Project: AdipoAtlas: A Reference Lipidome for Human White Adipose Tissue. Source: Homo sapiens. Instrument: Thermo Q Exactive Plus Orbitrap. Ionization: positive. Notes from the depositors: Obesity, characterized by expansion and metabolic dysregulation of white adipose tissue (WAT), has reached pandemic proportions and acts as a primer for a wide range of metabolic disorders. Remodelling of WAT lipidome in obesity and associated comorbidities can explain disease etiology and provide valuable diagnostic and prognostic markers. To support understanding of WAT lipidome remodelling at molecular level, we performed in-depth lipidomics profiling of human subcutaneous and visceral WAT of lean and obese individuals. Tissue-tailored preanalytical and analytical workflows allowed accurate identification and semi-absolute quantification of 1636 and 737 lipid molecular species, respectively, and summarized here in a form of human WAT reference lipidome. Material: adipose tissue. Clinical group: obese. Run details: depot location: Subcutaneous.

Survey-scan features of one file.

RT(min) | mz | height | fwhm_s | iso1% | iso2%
1.81 | 485.356 | 8.9e5 | 12 | 20 | -
1.81 | 513.387 | 4.2e5 | 11 | - | -
1.81 | 447.287 | 4.1e5 | 7 | 33 | -
1.81 | 492.363 | 3.8e5 | 15 | - | -
1.81 | 391.230 | 2.7e5 | 15 | - | -
1.81 | 839.636 | 2.6e5 | 5 | - | -
1.81 | 307.227 | 2.6e5 | 6 | - | -
1.81 | 426.358 | 2.5e5 | 6 | - | -
1.82 | 391.320 | 5.2e5 | 6 | 36 | -
1.82 | 338.622 | 3.6e5 | 4 | - | -
1.82 | 151.075 | 3.5e5 | 8 | - | -
1.82 | 422.774 | 2.9e5 | 5 | - | -
1.82 | 522.351 | 2.8e5 | 25 | - | -
1.82 | 293.211 | 2.3e5 | 6 | - | -
1.82 | 265.180 | 2.1e5 | 5 | - | -
1.83 | 165.091 | 5.0e5 | 6 | - | -
1.83 | 557.376 | 4.2e5 | 10 | - | -
1.83 | 504.338 | 3.3e5 | 13 | - | -
1.83 | 479.315 | 2.4e5 | 12 | - | -
1.83 | 1134.787 | 2.3e5 | 19 | - | -
1.84 | 151.098 | 1.3e6 | 6 | - | -
1.84 | 497.236 | 7.4e5 | 12 | - | -
1.84 | 528.876 | 4.1e5 | 11 | - | -
1.84 | 570.385 | 9.3e5 | 14 | - | -
1.84 | 197.078 | 4.8e5 | 12 | - | -
1.84 | 214.095 | 2.9e5 | 7 | - | -
1.85 | 246.206 | 1.7e6 | 9 | - | -
1.85 | 556.871 | 1.3e6 | 16 | - | -
1.85 | 407.315 | 1.0e6 | 6 | 25 | -
1.85 | 521.850 | 7.3e5 | 21 | - | -
1.85 | 358.368 | 4.8e5 | 7 | 25 | -
1.85 | 360.150 | 4.4e5 | 10 | - | -
1.85 | 649.383 | 3.4e5 | 17 | - | -
1.85 | 356.352 | 2.4e5 | 11 | - | -
1.86 | 852.090 | 2.4e5 | 13 | - | -
1.87 | 528.374 | 7.5e5 | 10 | - | -
1.87 | 482.265 | 5.2e5 | 11 | - | -
1.89 | 788.536 | 1.4e6 | 26 | 81 | -
1.89 | 514.860 | 1.1e6 | 10 | - | -
1.89 | 802.552 | 1.0e6 | 21 | - | -
1.89 | 420.332 | 5.3e5 | 7 | - | -
1.89 | 571.392 | 3.1e5 | 19 | - | -
1.89 | 161.082 | 3.0e5 | 11 | - | -
1.89 | 535.866 | 2.8e5 | 16 | - | -
1.89 | 476.324 | 2.6e5 | 10 | - | -
1.90 | 481.262 | 2.5e6 | 11 | - | -
1.90 | 556.369 | 2.1e6 | 16 | - | -
1.90 | 170.118 | 8.6e5 | 5 | - | -
1.90 | 708.613 | 7.3e5 | 14 | 55 | -
1.90 | 352.231 | 3.4e5 | 7 | - | -
1.90 | 853.097 | 3.1e5 | 11 | - | -
1.90 | 1108.771 | 2.9e5 | 15 | - | -
1.90 | 249.117 | 2.4e5 | 11 | - | -
1.90 | 804.056 | 2.2e5 | 21 | - | -
1.91 | 549.918 | 5.1e5 | 10 | - | -
1.91 | 188.128 | 3.4e5 | 7 | - | -
1.91 | 403.284 | 3.1e5 | 6 | - | -
1.91 | 349.220 | 2.9e5 | 11 | - | -
1.91 | 159.030 | 2.6e5 | 21 | - | -
1.91 | 549.379 | 2.6e5 | 4 | - | -
1.91 | 330.337 | 6.8e5 | 7 | - | -
1.91 | 185.117 | 4.3e5 | 5 | - | -
1.91 | 459.280 | 3.8e5 | 10 | - | -
1.91 | 310.310 | 3.3e5 | 7 | - | -
1.91 | 302.680 | 3.1e5 | 10 | - | -
1.91 | 167.093 | 2.6e5 | 9 | - | -
1.92 | 514.359 | 1.8e6 | 12 | 23 | -
1.92 | 535.902 | 2.7e5 | 14 | - | -
1.92 | 281.785 | 2.1e5 | 5 | - | -
1.93 | 328.321 | 2.4e6 | 9 | 25 | -
1.93 | 507.369 | 5.5e5 | 10 | - | -
1.93 | 296.295 | 3.8e5 | 10 | - | -
1.93 | 468.971 | 2.9e5 | 6 | 94 | -
1.93 | 525.364 | 2.8e5 | 9 | - | -
1.94 | 549.416 | 6.3e5 | 12 | - | -
1.94 | 411.233 | 4.9e5 | 12 | - | -
1.94 | 300.274 | 4.6e5 | 12 | - | -
1.94 | 606.414 | 3.5e5 | 8 | - | -
1.94 | 351.980 | 3.4e5 | 8 | - | -
1.94 | 303.297 | 3.3e5 | 11 | - | -
1.94 | 313.293 | 3.3e5 | 23 | - | -
1.94 | 172.133 | 2.8e5 | 5 | - | -
1.94 | 362.241 | 2.2e5 | 25 | - | -
1.95 | 314.305 | 2.4e6 | 10 | 21 | -
1.95 | 300.279 | 1.4e6 | 9 | - | -
1.95 | 300.276 | 9.9e5 | 9 | - | -
1.95 | 171.101 | 4.9e5 | 8 | - | -
1.95 | 232.120 | 3.6e5 | 39 | - | -
1.95 | 300.271 | 3.3e5 | 8 | - | -
1.95 | 826.070 | 2.5e5 | 9 | - | -
1.95 | 397.256 | 2.3e5 | 4 | - | -
1.96 | 392.300 | 8.8e5 | 5 | - | -
1.96 | 507.871 | 3.3e5 | 12 | - | -
1.96 | 341.263 | 2.8e5 | 25 | - | -
1.97 | 214.161 | 7.4e5 | 9 | - | -
1.97 | 302.305 | 6.5e5 | 7 | - | -
1.97 | 211.206 | 3.7e5 | 7 | - | -
1.97 | 839.584 | 3.5e5 | 16 | - | -
1.97 | 300.253 | 3.4e5 | 8 | - | -
1.97 | 542.354 | 2.5e5 | 7 | - | -
